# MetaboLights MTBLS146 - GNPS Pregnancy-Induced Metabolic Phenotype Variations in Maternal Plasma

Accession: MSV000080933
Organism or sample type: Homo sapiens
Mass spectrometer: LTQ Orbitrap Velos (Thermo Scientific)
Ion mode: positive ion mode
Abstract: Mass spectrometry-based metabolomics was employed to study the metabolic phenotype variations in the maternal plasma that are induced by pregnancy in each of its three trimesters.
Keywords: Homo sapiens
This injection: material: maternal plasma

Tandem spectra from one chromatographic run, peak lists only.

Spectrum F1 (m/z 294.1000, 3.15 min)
132.104|177, 133.100|67, 160.104|999, 161.072|522, 247.169|77, 248.145|80

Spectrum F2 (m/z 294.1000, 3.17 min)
132.095|172, 133.095|85, 160.096|999, 161.058|629, 247.154|59, 248.120|97

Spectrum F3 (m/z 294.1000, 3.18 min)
132.078|153, 133.081|89, 160.053|999, 161.061|751, 247.130|66, 248.089|115

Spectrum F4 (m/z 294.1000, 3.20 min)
132.062|171, 133.069|70, 160.085|999, 161.057|549, 247.128|78, 248.117|92

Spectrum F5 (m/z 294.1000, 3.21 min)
132.081|174, 133.045|66, 160.076|999, 161.031|525, 247.083|70, 248.112|80

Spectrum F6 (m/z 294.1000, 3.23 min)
132.122|182, 133.112|89, 160.143|999, 161.098|733, 247.139|55, 248.143|121

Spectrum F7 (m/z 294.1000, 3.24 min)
132.082|173, 133.065|93, 160.073|999, 161.053|661, 247.125|63, 248.119|120

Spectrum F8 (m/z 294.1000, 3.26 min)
132.089|189, 133.074|98, 160.078|999, 161.065|782, 247.110|62, 248.118|106

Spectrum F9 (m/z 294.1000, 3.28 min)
132.066|181, 133.076|106, 160.077|999, 161.083|764, 247.173|73, 248.125|116

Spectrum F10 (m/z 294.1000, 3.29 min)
132.126|177, 133.103|100, 160.077|999, 161.087|786, 247.155|54, 248.179|125

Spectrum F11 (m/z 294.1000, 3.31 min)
132.099|185, 133.093|110, 160.101|999, 161.077|789, 247.156|59, 248.134|115

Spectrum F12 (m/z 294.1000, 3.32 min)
132.112|175, 133.100|123, 160.093|999, 161.062|794, 247.137|66, 248.177|119
